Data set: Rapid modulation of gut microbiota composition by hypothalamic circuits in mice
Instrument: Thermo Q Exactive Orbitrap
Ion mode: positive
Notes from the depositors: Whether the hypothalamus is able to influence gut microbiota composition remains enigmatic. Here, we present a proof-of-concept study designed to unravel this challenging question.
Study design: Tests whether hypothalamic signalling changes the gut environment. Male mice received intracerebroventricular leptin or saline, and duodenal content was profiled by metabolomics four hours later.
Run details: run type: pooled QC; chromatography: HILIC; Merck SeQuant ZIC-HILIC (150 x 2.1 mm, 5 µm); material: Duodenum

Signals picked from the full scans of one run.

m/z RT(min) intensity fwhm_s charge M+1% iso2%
79.990 0.10 2.1e5 9 - - -
96.064 0.16 4.0e5 26 - - -
67.042 0.16 2.3e5 16 - - -
79.990 0.27 3.8e5 33 - - -
84.081 0.43 9.7e5 36 - - -
64.016 0.43 7.8e5 39 - - -
94.053 0.43 4.0e5 10 - - -
148.993 0.43 2.9e5 39 - - -
105.042 0.48 1.0e6 16 - - -
116.071 0.48 9.1e5 29 - - -
108.068 0.48 5.8e5 39 - - -
79.029 0.48 4.7e5 43 - - -
60.045 0.48 3.7e5 13 - - -
98.071 0.48 9.6e4 16 - - -
82.053 0.48 6.6e4 26 - - -
112.087 0.48 5.0e4 49 - - -
84.057 0.54 4.3e5 19 - - -
121.974 0.54 7.0e4 42 - - -
74.096 0.59 1.3e6 29 - - -
105.042 0.59 1.0e6 36 - - -
96.064 0.65 4.3e5 33 - - -
94.053 0.65 4.1e5 30 - - -
82.053 0.65 8.3e4 16 - - -
298.274 0.70 2.5e5 17 - - -
83.080 0.81 1.4e5 13 - - -
309.242 0.87 1.6e6 10 - - -
312.289 0.87 3.2e5 17 - - -
369.351 0.92 7.8e5 17 1 28 -
279.232 0.92 2.5e5 10 - - -
295.227 0.92 2.4e5 14 - - -
211.169 0.92 1.4e5 23 - - -
118.065 0.92 1.4e5 10 - - -
297.242 0.92 1.3e5 10 - - -
95.086 0.92 1.2e5 23 - - -
327.253 0.92 6.7e4 20 - - -
171.149 0.98 1.1e6 17 - - -
427.324 0.98 6.6e5 10 - - -
180.102 0.98 6.2e5 17 - - -
207.159 0.98 4.4e5 23 - - -
99.080 0.98 4.2e5 10 - - -
251.185 0.98 4.1e5 20 - - -
224.186 0.98 4.0e5 27 - - -
212.128 0.98 3.7e5 10 - - -
139.112 0.98 3.4e5 10 - - -
168.102 0.98 3.2e5 14 - - -
337.237 0.98 2.9e5 10 - - -
339.253 0.98 2.5e5 14 - - -
353.232 0.98 2.4e5 10 - - -
74.060 0.98 2.0e5 13 - - -
357.263 0.98 1.7e5 17 - - -
242.175 0.98 1.7e5 17 - - -
321.242 0.98 1.7e5 17 - - -
226.165 0.98 1.6e5 17 - - -
335.221 0.98 1.4e5 10 - - -
351.216 0.98 1.3e5 33 - - -
209.138 0.98 1.1e5 37 - - -
143.107 0.98 1.1e5 14 - - -
304.174 0.98 1.1e5 43 - - -
270.191 0.98 8.9e4 27 - - -
83.050 0.98 6.9e4 17 - - -
165.112 0.98 6.3e4 30 - - -
182.139 0.98 5.3e4 23 - - -
254.160 0.98 4.8e4 27 - - -
84.081 1.04 1.3e6 23 - - -
60.045 1.04 1.0e6 14 - - -
498.288 1.04 9.9e5 10 - - -
84.057 1.04 9.7e5 17 - - -
261.127 1.04 9.0e5 13 - - -
256.175 1.04 7.4e5 27 - - -
83.063 1.04 6.3e5 23 - - -
300.201 1.04 4.9e5 20 1 11 -
291.170 1.04 4.6e5 10 - - -
102.091 1.04 4.4e5 23 - - -
83.081 1.04 3.8e5 20 - - -
372.249 1.04 3.3e5 10 - - -
358.233 1.04 2.8e5 10 - - -
285.217 1.04 2.7e5 17 - - -
388.254 1.04 2.4e5 24 - - -
321.147 1.04 2.4e5 10 - - -
520.331 1.04 2.4e5 20 - - -
139.119 1.04 1.8e5 20 - - -
277.154 1.04 1.6e5 13 - - -
259.165 1.04 1.3e5 10 - - -
332.163 1.04 1.3e5 10 - - -
220.133 1.04 1.3e5 10 - - -
124.100 1.04 9.7e4 20 - - -
330.202 1.04 9.5e4 20 - - -
186.149 1.04 9.3e4 17 - - -
122.084 1.04 5.0e4 33 - - -
279.137 1.09 1.5e6 17 - - -
149.074 1.09 8.9e5 17 - - -
219.080 1.09 6.3e5 17 - - -
307.165 1.09 3.5e5 17 - - -
314.207 1.09 3.1e5 13 - - -
413.275 1.09 2.3e5 10 - - -
385.244 1.09 2.3e5 13 - - -
469.302 1.09 1.8e5 10 - - -
181.133 1.09 1.8e5 10 - - -
399.260 1.09 1.5e5 10 - - -
300.191 1.09 1.5e5 13 - - -
208.133 1.09 1.2e5 27 - - -
439.291 1.09 8.5e4 10 - - -
344.243 1.09 5.8e4 20 - - -
284.186 1.09 5.7e4 30 - - -
201.123 1.15 1.6e6 10 - - -
144.102 1.15 3.9e5 13 - - -
136.112 1.15 1.9e5 20 - - -
313.237 1.15 1.4e5 17 - - -
371.228 1.15 4.8e4 13 - - -
217.118 1.20 5.0e5 13 - - -
210.149 1.20 4.6e5 20 1 11 -
114.091 1.20 4.5e5 23 - - -
112.076 1.20 1.2e5 39 - - -
150.091 1.20 9.8e4 10 - - -
108.081 1.20 6.6e4 20 - - -
156.102 1.20 5.2e4 23 - - -
533.325 1.26 1.7e6 13 1 32 -
74.096 1.26 1.4e6 157 1 6 -
388.226 1.26 9.2e5 20 - - -
116.071 1.26 8.4e5 26 - - -
88.039 1.26 8.3e5 26 - - -
300.180 1.26 2.9e5 16 - - -
303.169 1.26 2.9e5 10 - - -
516.299 1.26 2.7e5 56 - - -
390.284 1.26 2.6e5 13 - - -
174.128 1.26 2.5e5 26 - - -
71.060 1.26 2.3e5 13 - - -
123.085 1.26 1.9e5 16 - - -
130.061 1.26 1.8e5 16 - - -
337.237 1.26 1.6e5 16 - - -
268.190 1.26 1.6e5 13 - - -
145.133 1.26 1.5e5 125 - - -
154.086 1.26 1.3e5 23 - - -
301.212 1.26 1.2e5 13 - - -
138.091 1.26 1.0e5 29 - - -
591.317 1.26 1.0e5 23 - - -
90.091 1.26 6.0e4 16 - - -
111.055 1.26 5.4e4 69 - - -
126.128 1.26 5.4e4 36 - - -
60.081 1.26 5.1e4 20 - - -
93.045 1.26 4.7e4 20 - - -
242.138 1.32 1.5e6 10 - - -
256.154 1.32 9.1e5 10 - - -
305.186 1.32 7.1e5 13 - - -
180.102 1.32 6.9e5 13 - - -
174.112 1.32 5.7e5 13 - - -
158.096 1.32 5.1e5 13 - - -
228.159 1.32 5.0e5 13 - - -
268.154 1.32 3.4e5 13 - - -
212.164 1.32 2.8e5 10 - - -
370.269 1.32 2.8e5 30 - - -
339.253 1.32 2.6e5 13 - - -
371.242 1.32 2.6e5 16 - - -
233.120 1.32 2.5e5 20 - - -
353.232 1.32 2.4e5 13 - - -
389.254 1.32 2.0e5 29 - - -
126.091 1.32 2.0e5 33 - - -
406.280 1.32 2.0e5 13 - - -
357.263 1.32 1.7e5 13 - - -
375.274 1.32 1.6e5 13 - - -
487.293 1.32 1.5e5 19 - - -
170.063 1.32 1.4e5 13 - - -
198.052 1.32 1.1e5 10 - - -
214.144 1.32 1.0e5 23 - - -
302.196 1.32 1.0e5 23 - - -
342.227 1.32 9.4e4 23 - - -
196.133 1.32 7.9e4 10 - - -
64.016 1.37 3.1e5 16 - - -
105.042 1.37 3.1e5 16 - - -
79.990 1.37 1.8e5 16 - - -
129.066 1.37 1.2e5 10 - - -
129.102 1.37 1.1e5 23 - - -
144.081 1.37 9.4e4 13 - - -
212.149 1.42 1.7e6 16 - - -
84.081 1.42 1.0e6 108 - - -
563.265 1.42 8.2e5 19 - - -
346.179 1.42 6.7e5 13 - - -
151.096 1.42 6.5e5 16 - - -
168.123 1.42 5.0e5 16 - - -
258.170 1.42 4.9e5 19 - - -
214.107 1.42 3.6e5 16 - - -
186.112 1.42 2.4e5 10 - - -
288.155 1.42 1.9e5 23 - - -
100.112 1.42 7.7e4 183 - - -
245.149 1.48 1.7e6 13 - - -
238.143 1.48 1.6e6 19 - - -
356.254 1.48 1.6e6 10 - - -
372.249 1.48 1.4e6 13 - - -
239.148 1.48 1.4e6 19 - - -
160.097 1.48 1.3e6 19 - - -
300.201 1.48 1.1e6 13 - - -
360.194 1.48 1.1e6 13 - - -
376.189 1.48 1.0e6 10 - - -
424.305 1.48 1.0e6 16 1 24 -
60.045 1.48 8.9e5 85 - - -
273.180 1.48 8.1e5 10 - - -
231.134 1.48 6.4e5 26 - - -
212.128 1.48 4.6e5 16 - - -
455.323 1.48 4.5e5 13 - - -
146.081 1.48 4.3e5 13 - - -
